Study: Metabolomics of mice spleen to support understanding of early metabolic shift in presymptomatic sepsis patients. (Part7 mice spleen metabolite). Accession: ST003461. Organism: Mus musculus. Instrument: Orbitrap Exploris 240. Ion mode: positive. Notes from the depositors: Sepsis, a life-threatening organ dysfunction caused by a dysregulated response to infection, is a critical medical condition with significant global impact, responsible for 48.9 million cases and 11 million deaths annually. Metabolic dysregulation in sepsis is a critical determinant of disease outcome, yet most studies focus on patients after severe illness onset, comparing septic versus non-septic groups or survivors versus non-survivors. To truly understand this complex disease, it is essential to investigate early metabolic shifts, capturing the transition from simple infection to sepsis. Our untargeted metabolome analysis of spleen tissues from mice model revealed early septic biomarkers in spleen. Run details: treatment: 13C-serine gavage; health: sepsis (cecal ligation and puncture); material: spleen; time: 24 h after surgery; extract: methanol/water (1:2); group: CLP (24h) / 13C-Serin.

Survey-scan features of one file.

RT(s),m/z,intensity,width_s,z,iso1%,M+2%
115,246.156,4.1e6,3,1,10,2
115,134.081,4.0e6,3,1,5,-
115,241.129,3.3e6,3,1,10,-
115,274.187,2.6e7,3,1,12,1
116,162.076,1.1e7,3,1,7,-
118,276.155,4.6e6,3,1,10,-
125,162.076,9.3e6,3,1,7,1
125,144.065,5.7e6,3,1,6,-
125,232.165,4.5e6,4,1,11,1
127,233.113,4.8e6,4,1,10,1
130,160.133,5.1e7,4,1,9,-
130,246.145,1.0e7,4,1,11,1
133,219.134,1.2e7,4,1,10,1
140,104.053,3.7e6,2,1,5,5
140,150.058,1.9e7,4,1,6,4
140,133.032,5.8e6,4,1,6,4
148,204.123,1.9e8,4,1,10,1
149,260.197,1.2e7,5,1,13,1
150,161.092,3.5e6,4,1,8,-
156,191.103,6.3e6,4,1,9,1
163,260.197,2.0e7,5,1,13,1
167,269.161,1.3e7,5,1,13,1
183,247.129,4.1e6,5,1,11,1
185,189.123,1.1e7,5,1,9,1
196,306.159,4.4e6,5,1,11,4
201,487.178,3.1e7,4,1,21,4
201,112.051,1.3e7,6,1,4,-
201,244.093,9.0e6,6,1,11,1
213,175.108,4.7e6,5,1,8,1
227,246.145,3.3e6,5,1,11,1
230,132.102,1.2e7,3,1,7,-
230,86.096,1.1e7,3,1,0,-
241,96.159,4.5e6,3,1,5,-
242,142.165,8.5e6,5,1,7,1
248,132.102,7.4e6,2,-,-,-
251,132.102,4.2e7,5,1,6,-
251,86.096,3.0e7,5,1,0,-
257,222.112,5.3e6,3,1,13,-
259,137.046,6.3e7,4,1,7,1
259,159.028,5.5e6,3,1,7,-
260,224.128,2.3e7,5,1,14,1
260,248.149,2.1e7,3,1,13,1
260,382.717,1.7e7,3,2,37,-
260,232.129,7.4e6,3,1,9,-
261,288.203,1.0e7,3,1,12,1
263,317.193,6.2e6,3,1,12,-
265,455.188,9.8e7,3,1,21,4
265,112.051,2.6e7,3,1,4,-
265,228.098,7.1e6,3,1,10,-
265,453.173,4.0e6,3,1,25,-
266,219.134,1.8e7,3,1,9,1
266,264.101,7.6e6,3,1,9,3
266,86.096,3.5e6,3,1,5,-
267,182.081,2.0e7,3,1,10,-
267,165.055,8.5e6,3,1,10,-
267,292.651,5.4e6,3,2,24,-
267,136.076,3.7e6,3,1,9,-
267,217.118,3.5e6,8,1,10,-
267,338.182,1.8e7,3,1,15,-
267,473.932,6.4e6,3,3,79,-
267,710.394,6.0e6,3,2,69,-
267,383.204,3.7e6,3,1,17,-
267,289.151,3.7e6,3,1,10,-
268,288.203,5.0e7,3,1,12,1
268,205.118,3.4e6,3,1,9,-
269,328.169,4.8e6,3,2,34,-
269,207.080,4.1e6,3,1,6,-
269,221.095,9.8e6,3,1,8,5
269,269.161,9.4e6,3,1,12,-
270,310.176,9.5e6,3,1,17,2
271,318.177,1.8e7,3,1,12,-
271,233.642,6.8e6,3,2,22,-
271,466.277,4.6e6,3,1,20,-
272,279.101,3.9e6,3,1,10,-
273,202.180,1.9e7,3,1,13,-
274,248.149,8.9e7,3,1,12,1
274,431.261,9.0e6,3,1,21,-
275,247.129,3.9e6,3,1,16,-
275,187.108,3.4e6,3,1,8,-
275,381.230,5.7e7,3,2,41,-
275,254.489,1.8e7,3,3,38,-
275,153.041,6.1e6,3,-,-,-
275,408.189,4.2e6,2,2,43,-
277,175.108,2.3e7,3,1,8,-
277,260.160,1.5e7,3,1,11,-
277,104.071,9.4e6,3,1,4,-
277,233.150,1.3e7,3,1,10,-
277,262.140,7.6e6,3,1,9,-
278,171.149,9.7e6,3,1,10,-
278,113.035,9.6e6,3,1,4,-
278,267.059,7.4e6,3,1,11,-
278,221.095,6.9e6,3,1,9,4
278,221.648,4.0e6,3,-,-,-
278,217.118,3.3e6,3,1,10,-
280,232.129,3.7e6,3,1,11,-
280,338.182,4.9e7,3,1,16,2
280,312.701,2.3e7,3,2,32,-
280,247.129,1.8e7,3,1,11,-
280,278.117,3.6e6,3,-,-,-
281,452.728,7.7e6,3,2,43,-
282,260.160,2.5e7,3,1,12,-
282,299.658,5.3e6,3,2,28,-
282,512.274,3.8e6,3,3,80,-
283,112.051,1.6e7,3,-,-,-
283,530.634,1.1e7,3,3,88,-
283,322.080,5.7e6,3,1,10,-
284,123.055,6.6e7,3,1,6,-
284,284.664,1.6e7,3,2,26,-
284,260.197,8.3e6,3,1,13,-
284,568.320,6.3e6,3,-,-,-
285,374.240,1.6e7,3,1,18,-
285,215.139,5.1e6,4,1,11,-
286,294.181,4.1e7,3,1,16,2
286,269.161,2.2e7,3,1,13,-
286,233.149,2.4e7,3,1,11,-
286,194.118,5.7e6,7,1,12,-
288,218.139,4.7e6,3,1,13,-
288,488.265,5.2e6,2,2,49,-
288,233.113,5.0e6,3,1,10,-
288,303.145,3.4e6,3,1,18,-
290,398.203,3.8e6,3,1,18,-
290,592.655,3.7e6,3,3,101,-
292,215.103,9.4e6,3,1,10,-
293,463.241,2.1e7,3,1,23,4
293,232.124,1.8e7,3,2,20,-
293,366.693,7.7e6,3,2,39,-
293,205.118,4.5e6,3,1,9,-
293,306.166,3.7e6,3,1,14,-
295,388.238,1.3e7,3,2,42,-
295,535.306,6.0e6,3,3,78,-
295,259.161,5.6e6,3,3,36,-
295,320.182,4.5e6,3,2,30,-
296,261.144,1.1e7,3,1,12,-
296,489.249,7.2e6,3,2,51,-
297,291.672,6.3e7,3,2,31,-
297,582.336,4.2e7,3,1,29,6
297,260.197,1.7e7,3,1,12,-
297,153.066,5.4e6,3,1,8,-
297,253.118,4.2e6,3,1,13,-
297,411.271,3.8e6,3,1,21,-
299,465.293,1.0e7,3,3,75,-
299,697.436,6.5e6,3,2,75,-
299,384.704,4.9e6,3,2,36,-
299,484.300,4.7e6,3,3,76,-
299,568.976,6.9e6,3,3,82,-
299,240.650,4.8e6,3,2,27,-
300,239.103,1.3e7,3,1,12,-
301,203.139,2.1e7,3,1,9,-
301,86.096,5.0e6,3,1,6,-
301,246.145,1.8e7,3,1,11,1
301,268.127,4.0e6,3,1,9,-
301,491.282,3.9e6,2,-,-,-
302,288.203,1.4e8,3,1,12,1
303,322.187,5.9e7,3,1,16,2
303,261.144,1.3e7,3,1,11,-
304,137.046,2.4e7,3,1,6,1
304,269.088,7.9e6,3,1,11,-
304,537.169,5.1e6,3,1,28,-
304,559.151,5.0e6,3,1,25,-
304,319.708,3.8e6,3,2,31,-
304,291.070,3.5e6,3,1,11,-
307,284.099,8.7e6,3,1,12,-
307,152.057,7.2e6,3,1,5,-
308,189.123,5.2e6,3,1,9,-
308,203.139,3.9e7,3,1,10,1
308,86.096,9.4e6,2,1,5,-
309,246.145,8.2e6,3,1,10,-
309,387.271,3.6e6,3,1,19,-
310,280.129,6.8e6,3,1,15,-
311,473.308,2.0e7,3,1,23,5
311,276.155,1.6e7,3,1,12,2
312,137.046,3.1e7,3,1,6,-
312,528.241,1.3e7,3,1,24,5
312,505.179,1.1e7,3,1,24,6
312,527.161,6.7e6,3,1,27,-
312,253.093,5.7e6,3,1,11,-
312,298.137,4.4e6,3,1,12,-
315,189.123,6.0e7,3,1,9,1
315,86.096,6.0e6,3,1,5,-
315,377.240,3.8e6,3,-,-,-
316,152.057,2.6e7,4,1,6,-
316,268.104,1.7e7,3,1,10,1
316,160.076,8.1e6,3,1,10,-
316,444.199,6.6e6,3,1,25,-
316,335.151,3.6e6,3,2,32,-
317,219.134,2.0e7,3,1,11,-
317,455.748,1.4e7,3,2,52,-
317,283.176,7.4e6,3,1,14,-
319,253.118,4.6e6,3,1,14,-
319,132.102,7.6e6,3,1,7,-
319,72.081,7.5e6,3,1,4,-
320,217.155,9.0e7,3,1,11,1
320,433.302,8.6e6,3,1,23,-
320,330.166,4.8e6,3,1,17,-
321,346.091,3.6e7,3,1,12,2
321,416.287,1.4e7,3,1,21,-
321,517.977,4.0e6,3,3,92,-
321,362.086,3.4e6,3,1,16,-
322,294.145,3.6e7,3,1,16,2
322,391.711,6.9e6,3,2,40,-
322,267.643,3.8e6,3,2,24,-
322,477.257,3.5e7,3,1,24,4
322,239.132,2.9e7,3,2,23,-
322,538.801,1.6e7,3,2,60,-
322,352.198,7.0e6,3,1,19,-
323,359.537,5.0e6,3,3,50,-
323,331.234,4.6e6,3,1,17,-
323,303.145,3.8e6,3,1,17,-
324,268.104,9.5e6,3,1,11,2
324,294.181,7.2e6,3,1,15,-
325,243.183,3.8e6,3,2,28,-
326,260.160,1.6e7,3,1,12,-
326,267.134,6.0e6,3,1,15,-
326,467.741,4.5e6,3,2,47,-
327,164.074,2.1e7,3,1,7,4
327,147.047,6.5e6,3,1,6,4
327,104.053,5.8e6,3,1,5,5
327,462.756,4.7e6,3,2,53,-
328,252.109,4.7e7,3,1,11,1
328,445.277,1.6e7,3,1,22,4
328,136.062,8.9e6,3,1,6,-
328,281.113,1.4e7,3,1,14,1
328,247.129,3.8e6,3,-,-,-
330,288.192,5.1e6,3,1,13,-
331,128.131,2.2e7,2,1,9,-
332,174.136,8.9e7,3,1,10,1
332,274.212,4.1e7,3,1,14,1
332,265.079,2.7e7,3,1,11,1
332,127.125,6.0e6,3,-,-,-
332,173.130,5.2e6,3,-,-,-
332,243.097,4.8e6,3,1,10,-
332,507.170,4.4e6,3,1,20,-
332,231.134,3.5e6,3,1,10,-
332,221.095,9.2e6,3,1,9,5
333,322.187,8.2e6,3,1,17,-
334,233.150,1.3e7,3,1,11,-
334,373.281,4.8e6,3,1,19,-
334,166.086,1.0e8,3,1,10,-
334,120.081,5.8e7,3,1,8,-
334,331.234,1.1e7,3,1,16,-
336,249.127,2.9e7,3,1,11,4
336,775.647,9.7e6,3,1,6,-
336,775.446,7.8e6,3,1,13,-
336,775.847,7.5e6,3,1,3,-
336,775.246,4.3e6,3,1,46,-
336,969.056,3.6e6,3,2,71,-
336,555.307,7.3e6,3,2,62,-
336,776.048,4.3e6,3,-,-,-
337,487.324,5.3e7,3,1,25,5
337,288.192,7.5e6,3,1,13,-
338,232.154,1.0e7,3,1,12,-
338,260.160,3.5e6,3,1,11,-
338,302.219,1.6e7,3,1,13,-
338,203.139,6.4e6,3,1,9,-
338,243.183,5.4e6,3,2,27,-
338,496.256,3.5e6,3,2,48,-
339,253.118,2.2e7,3,1,13,2
340,295.129,6.0e6,3,1,16,-
341,281.150,1.1e7,3,1,15,-
341,195.123,8.6e6,3,1,9,-
341,409.208,4.8e6,3,1,20,-
342,219.134,2.9e7,3,1,11,1
342,324.155,3.5e6,3,1,16,-
344,543.277,1.1e7,3,1,27,5
344,203.139,2.2e7,3,1,10,-
344,340.198,3.5e6,3,1,17,-
344,599.677,3.5e6,3,3,92,-
345,246.145,9.5e6,3,1,10,-
345,286.176,3.8e6,3,-,-,-
346,589.354,4.3e7,3,3,97,-
346,883.527,3.9e6,3,2,100,-
346,442.267,3.5e6,3,2,48,-
346,607.327,3.5e6,3,3,90,-
346,799.859,3.4e6,3,-,-,-
346,799.659,3.3e6,3,1,13,-
346,540.801,1.1e7,3,2,61,-
347,279.134,1.1e7,9,1,15,2
347,261.144,1.0e7,3,1,12,-
348,260.160,1.6e7,4,1,12,-
348,220.118,1.4e7,3,1,10,-
348,242.150,3.8e6,3,1,12,-
348,237.123,5.8e7,3,1,13,1
348,120.081,5.1e6,3,1,9,-
348,243.134,4.9e6,3,1,13,-
349,517.275,1.0e7,3,2,51,-
349,249.127,7.1e6,3,1,10,5
350,196.097,1.7e7,3,1,11,-
350,618.365,8.7e6,3,3,97,-
350,179.070,5.0e6,3,1,12,-
350,613.033,1.0e7,3,3,97,-
350,265.122,3.3e6,3,-,-,-
351,189.123,5.7e6,3,1,10,-
351,431.219,4.9e6,3,2,40,-
352,286.176,1.5e7,5,1,14,2
352,223.108,1.5e7,3,1,13,-
352,203.139,1.3e8,3,1,9,1
352,405.270,1.9e7,3,1,21,3
352,132.102,1.6e7,3,1,6,-
352,225.121,7.9e6,3,1,9,-
352,157.133,5.6e6,3,1,7,-
352,427.253,5.2e6,3,1,20,4
353,233.149,2.5e7,3,1,11,1
354,359.229,7.2e6,3,1,16,-
355,316.212,6.4e6,3,1,17,-
355,308.197,2.7e7,3,1,17,2
357,278.117,1.4e7,3,1,10,4
357,300.099,3.6e6,3,-,-,-
357,231.170,5.3e7,3,1,12,1
357,288.192,6.2e6,3,1,13,-
357,461.334,4.0e6,3,1,27,-
358,419.227,1.0e7,3,2,42,-
359,336.203,1.8e7,3,1,16,-
359,617.705,5.2e6,3,3,103,-
359,671.054,2.9e7,3,3,106,-
359,643.360,2.5e7,3,2,74,-
359,243.134,1.4e7,3,1,11,-
359,429.242,1.3e7,3,3,73,-
359,261.144,1.2e7,3,1,12,-
359,503.793,4.1e6,3,-,-,-
359,401.287,4.1e6,3,1,18,-
359,503.543,4.1e6,3,2,73,-
360,203.139,4.5e7,3,1,9,1
360,233.149,1.7e7,3,1,11,-
360,86.096,1.3e7,3,1,5,-
360,239.149,1.1e7,3,1,10,-
360,405.271,4.2e6,3,-,-,-
361,247.129,2.3e7,3,1,11,-
361,439.224,7.4e6,3,2,42,-
361,354.706,6.2e6,3,2,35,-
361,694.733,6.1e6,3,3,118,-
361,267.134,4.1e6,3,-,-,-
363,229.155,1.9e7,13,-,-,-
363,274.176,1.4e7,3,1,13,-
363,650.368,1.2e7,3,2,65,-
363,430.302,9.5e6,3,1,24,-
363,433.914,8.9e6,3,3,70,-
363,235.111,3.4e7,3,1,9,5
363,341.206,4.5e6,3,2,34,-
364,253.118,2.9e7,3,1,13,-
364,295.165,6.7e6,3,1,15,-
364,516.777,3.6e6,3,2,57,-
365,469.277,2.5e7,3,1,23,4
365,491.259,3.4e6,3,1,26,-
365,280.129,1.4e7,3,1,14,-
365,574.831,9.0e6,3,2,61,-
366,372.190,3.4e6,3,2,47,-
367,332.218,3.0e7,3,1,17,2
367,586.339,1.7e7,3,2,65,-
367,274.213,1.1e7,3,1,13,-
367,294.145,5.3e6,3,1,17,-
367,630.863,4.9e6,3,2,62,-
367,354.200,4.6e6,3,1,17,-
367,391.228,4.1e6,3,3,71,-
367,213.160,4.1e6,3,1,12,-
367,699.405,3.4e6,3,3,103,-
368,263.142,2.0e7,3,1,12,4
368,86.096,1.3e7,3,1,6,-
368,678.346,1.2e7,3,1,35,9
369,146.118,2.1e7,3,1,8,-
369,203.139,4.0e6,3,-,-,-
369,188.071,3.1e7,3,1,12,-
369,262.119,2.7e7,3,1,14,-
369,205.097,1.9e7,3,1,12,-
369,557.293,1.1e7,3,1,28,-
369,352.187,9.9e6,3,1,16,-
369,245.092,8.2e6,3,1,13,-
369,581.838,5.9e6,3,2,62,-
369,510.261,5.8e6,3,2,49,-
369,579.275,3.7e6,3,-,-,-
370,302.219,3.1e7,3,1,15,-
370,231.170,3.0e7,5,1,13,1
370,316.212,1.1e7,3,1,18,-
370,714.451,4.3e6,3,1,33,-
370,295.165,4.3e6,3,1,14,-
371,247.165,1.0e7,3,1,11,-
371,575.768,5.7e6,3,2,69,-
371,754.754,5.6e6,3,3,130,-
371,566.568,4.5e6,3,-,-,-
371,429.234,6.7e6,3,1,22,-
372,267.134,5.7e7,3,1,15,-
372,237.123,4.0e7,3,1,13,-
372,540.249,7.5e6,3,2,55,-
372,166.086,6.7e6,3,-,-,-
372,294.145,5.4e6,3,1,15,-
372,289.116,4.0e6,3,1,13,-
372,446.232,3.5e6,3,2,36,-
373,146.118,1.1e8,3,1,8,-
373,86.096,4.4e7,2,1,5,-
373,693.831,9.4e6,3,2,82,-
373,155.154,6.0e6,3,1,13,-
373,274.176,3.9e6,4,1,13,-
373,569.312,5.2e7,3,2,64,-
373,462.890,7.6e6,3,3,74,-
373,517.809,6.4e6,3,2,55,-
373,283.175,5.0e6,3,1,13,-
373,300.201,4.5e6,3,-,-,-
373,800.931,3.5e6,3,2,81,-
374,658.313,9.7e6,3,2,71,-
374,439.211,6.9e6,3,3,71,-
375,496.733,1.1e7,3,2,52,-
